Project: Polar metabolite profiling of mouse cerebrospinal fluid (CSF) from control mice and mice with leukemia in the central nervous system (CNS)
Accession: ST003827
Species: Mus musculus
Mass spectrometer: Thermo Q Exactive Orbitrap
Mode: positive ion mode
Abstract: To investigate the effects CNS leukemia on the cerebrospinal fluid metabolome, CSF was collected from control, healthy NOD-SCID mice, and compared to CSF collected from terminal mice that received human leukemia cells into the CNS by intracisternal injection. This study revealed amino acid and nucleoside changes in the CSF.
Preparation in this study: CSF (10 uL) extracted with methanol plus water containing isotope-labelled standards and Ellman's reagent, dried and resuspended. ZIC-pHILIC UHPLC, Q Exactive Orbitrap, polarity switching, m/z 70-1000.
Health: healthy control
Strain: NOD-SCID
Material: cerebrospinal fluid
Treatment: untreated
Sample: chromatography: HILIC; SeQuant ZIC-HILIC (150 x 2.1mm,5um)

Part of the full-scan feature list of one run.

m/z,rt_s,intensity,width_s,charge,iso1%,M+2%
263.024,515,4.4e5,6,-,-,-
333.092,515,4.1e5,22,-,-,-
230.065,516,2.3e6,25,-,-,-
277.102,516,2.2e6,19,-,-,-
276.070,516,2.1e6,30,-,-,-
262.128,516,2.0e6,13,-,-,-
334.112,516,1.7e6,68,-,-,-
392.118,516,1.5e6,27,-,-,-
153.066,516,1.2e6,22,-,-,-
103.039,516,1.0e6,16,-,-,-
315.080,516,9.7e5,14,-,-,-
286.054,516,7.4e5,14,-,-,-
303.048,516,6.9e5,11,-,-,-
331.149,516,5.4e5,8,-,-,-
233.149,516,4.5e5,11,-,-,-
168.065,518,1.8e6,17,-,-,-
295.113,518,1.0e6,14,-,-,-
299.086,518,8.0e5,33,-,-,-
170.128,518,4.4e5,29,-,-,-
216.086,519,2.6e6,21,-,-,-
183.076,519,2.1e6,21,-,-,-
320.097,519,1.9e6,19,-,-,-
305.097,519,1.4e6,22,-,-,-
86.060,519,1.3e6,33,-,-,-
246.060,519,1.3e6,16,-,-,-
205.118,519,9.8e5,14,-,-,-
166.097,519,9.1e5,30,-,-,-
150.055,519,8.4e5,24,-,-,-
304.065,519,8.0e5,36,-,-,-
335.107,519,7.3e5,16,-,-,-
394.133,519,7.1e5,27,-,-,-
329.097,519,6.3e5,29,-,-,-
422.128,519,6.2e5,41,-,-,-
343.113,519,5.6e5,25,-,-,-
130.086,519,5.0e5,22,-,-,-
414.102,519,5.0e5,17,-,-,-
278.178,519,4.9e5,17,-,-,-
368.118,519,4.9e5,35,-,-,-
316.113,519,4.7e5,49,-,-,-
279.090,519,4.6e5,27,-,-,-
376.134,519,4.6e5,41,-,-,-
124.063,519,4.5e5,24,-,-,-
87.044,519,4.5e5,13,-,-,-
270.060,519,4.5e5,8,-,-,-
154.097,519,4.5e5,14,-,-,-
236.112,519,4.3e5,13,-,-,-
127.086,519,4.3e5,11,-,-,-
121.076,519,4.0e5,30,-,-,-
458.149,519,4.0e5,8,-,-,-
273.071,519,4.0e5,14,-,-,-
264.107,521,2.5e6,40,-,-,-
304.113,521,2.4e6,13,-,-,-
257.065,521,2.2e6,11,-,-,-
319.076,521,2.0e6,10,-,-,-
244.081,521,1.9e6,27,-,-,-
360.091,521,1.8e6,21,-,-,-
207.097,521,1.8e6,27,-,-,-
407.081,521,1.5e6,22,-,-,-
326.088,521,1.5e6,21,-,-,-
306.201,521,1.5e6,13,-,-,-
304.102,521,1.5e6,21,-,-,-
363.091,521,1.4e6,19,-,-,-
276.107,521,1.4e6,21,-,-,-
308.097,521,1.4e6,27,-,-,-
333.080,521,1.4e6,13,-,-,-
318.081,521,1.3e6,13,-,-,-
362.107,521,1.3e6,40,-,-,-
352.123,521,1.3e6,41,-,-,-
272.076,521,1.3e6,40,-,-,-
278.124,521,1.2e6,13,-,-,-
380.118,521,1.2e6,19,-,-,-
324.128,521,1.2e6,19,-,-,-
223.092,521,1.2e6,14,-,-,-
319.112,521,1.1e6,29,-,-,-
227.066,521,1.1e6,24,-,-,-
175.071,521,1.1e6,17,-,-,-
364.123,521,1.0e6,30,-,-,-
324.091,521,9.7e5,25,-,-,-
306.081,521,9.5e5,38,-,-,-
285.107,521,9.4e5,14,-,-,-
204.050,521,9.1e5,19,-,-,-
187.107,521,8.6e5,24,-,-,-
270.108,521,8.6e5,14,-,-,-
294.100,521,8.4e5,17,-,-,-
359.107,521,8.3e5,51,-,-,-
124.087,521,8.2e5,71,-,-,-
261.071,521,8.2e5,29,-,-,-
287.075,521,7.6e5,38,-,-,-
326.107,521,7.5e5,38,-,-,-
235.100,521,7.4e5,35,-,-,-
272.087,521,7.4e5,22,-,-,-
346.124,521,7.4e5,17,-,-,-
165.066,521,7.3e5,44,-,-,-
349.075,521,7.2e5,19,-,-,-
346.112,521,7.0e5,43,-,-,-
354.082,521,7.0e5,40,-,-,-
403.084,521,6.7e5,32,-,-,-
192.041,521,6.6e5,10,-,-,-
305.085,521,6.6e5,22,-,-,-
344.097,521,6.5e5,19,-,-,-
514.138,521,6.0e5,10,-,-,-
244.092,521,6.0e5,10,-,-,-
312.128,521,5.9e5,49,-,-,-
404.117,521,5.6e5,90,-,-,-
361.123,521,5.6e5,17,-,-,-
258.079,521,5.1e5,27,-,-,-
347.107,521,4.9e5,41,-,-,-
113.023,521,4.9e5,10,-,-,-
342.081,521,4.9e5,63,-,-,-
269.065,521,4.9e5,14,-,-,-
210.061,521,4.5e5,11,-,-,-
376.123,521,4.4e5,13,-,-,-
215.055,521,4.4e5,17,-,-,-
452.139,521,4.4e5,40,-,-,-
348.128,521,4.0e5,57,-,-,-
351.157,522,2.2e6,13,-,-,-
218.065,522,1.7e6,40,-,-,-
294.117,522,1.6e6,19,-,-,-
174.039,522,1.5e6,22,-,-,-
314.085,522,1.4e6,11,-,-,-
342.119,522,1.3e6,13,-,-,-
188.055,522,1.0e6,21,-,-,-
338.107,522,9.5e5,25,-,-,-
117.018,522,8.6e5,17,-,-,-
179.081,522,8.3e5,27,-,-,-
333.128,522,7.3e5,40,-,-,-
352.086,522,6.8e5,29,-,-,-
374.107,522,6.4e5,73,-,-,-
110.023,522,6.1e5,16,-,-,-
234.076,522,6.0e5,21,-,-,-
195.061,522,6.0e5,22,-,-,-
357.080,522,5.3e5,13,-,-,-
254.086,522,5.3e5,10,-,-,-
177.087,522,5.0e5,11,-,-,-
283.092,522,4.7e5,71,-,-,-
291.081,522,4.5e5,13,-,-,-
373.074,522,4.2e5,14,-,-,-
401.068,522,4.1e5,13,-,-,-
267.118,522,3.8e5,6,-,-,-
318.129,522,3.7e5,11,-,-,-
85.028,524,1.1e6,22,-,-,-
265.102,526,2.3e6,25,-,-,-
317.097,526,1.2e6,32,-,-,-
279.186,526,9.3e5,11,-,-,-
136.060,526,8.7e5,21,-,-,-
154.086,526,8.0e5,17,-,-,-
185.044,526,7.1e5,29,-,-,-
221.084,526,6.3e5,35,-,-,-
167.034,526,6.3e5,10,-,-,-
361.075,526,6.1e5,16,-,-,-
292.112,526,5.1e5,30,-,-,-
112.087,526,4.7e5,16,-,-,-
375.102,526,4.2e5,17,-,-,-
292.065,526,4.0e5,21,-,-,-
288.070,527,1.7e6,24,-,-,-
146.980,527,1.4e6,27,-,-,-
256.081,527,1.4e6,46,-,-,-
352.104,527,1.3e6,10,-,-,-
186.039,527,1.3e6,70,-,-,-
161.092,527,9.0e5,24,-,-,-
371.059,527,8.1e5,14,-,-,-
129.018,527,7.7e5,11,-,-,-
390.102,527,7.1e5,41,-,-,-
228.050,527,6.9e5,19,-,-,-
155.034,527,6.2e5,22,-,-,-
389.070,527,5.5e5,14,-,-,-
295.084,527,5.0e5,21,-,-,-
78.067,529,1.5e6,13,-,-,-
501.155,529,9.4e5,13,-,-,-
151.086,529,8.9e5,32,-,-,-
287.043,529,8.0e5,8,-,-,-
340.123,529,8.0e5,22,-,-,-
287.086,529,7.3e5,30,-,-,-
208.045,529,5.0e5,10,-,-,-
213.048,529,4.0e5,17,-,-,-
144.982,530,2.7e6,27,-,-,-
336.052,530,2.1e6,10,-,-,-
132.059,530,1.6e6,14,-,-,-
218.113,530,1.6e6,29,-,-,-
206.065,530,1.4e6,16,-,-,-
316.204,530,1.3e6,22,-,-,-
164.091,530,1.2e6,30,-,-,-
124.039,530,8.8e5,40,-,-,-
156.083,530,8.4e5,19,-,-,-
495.062,530,7.8e5,10,-,-,-
288.107,530,7.7e5,25,-,-,-
342.102,530,6.6e5,21,-,-,-
181.037,530,4.8e5,6,-,-,-
135.095,532,2.7e6,8,-,-,-
132.086,532,2.4e6,10,-,-,-
260.076,532,2.4e6,38,-,-,-
501.053,532,2.3e6,11,-,-,-
107.065,532,2.3e6,14,-,-,-
448.049,532,2.1e6,11,-,-,-
497.059,532,2.0e6,11,-,-,-
719.056,532,1.7e6,10,-,-,-
132.088,532,1.6e6,11,-,-,-
342.043,532,1.5e6,11,-,-,-
393.049,532,1.5e6,11,-,-,-
391.052,532,1.5e6,13,-,-,-
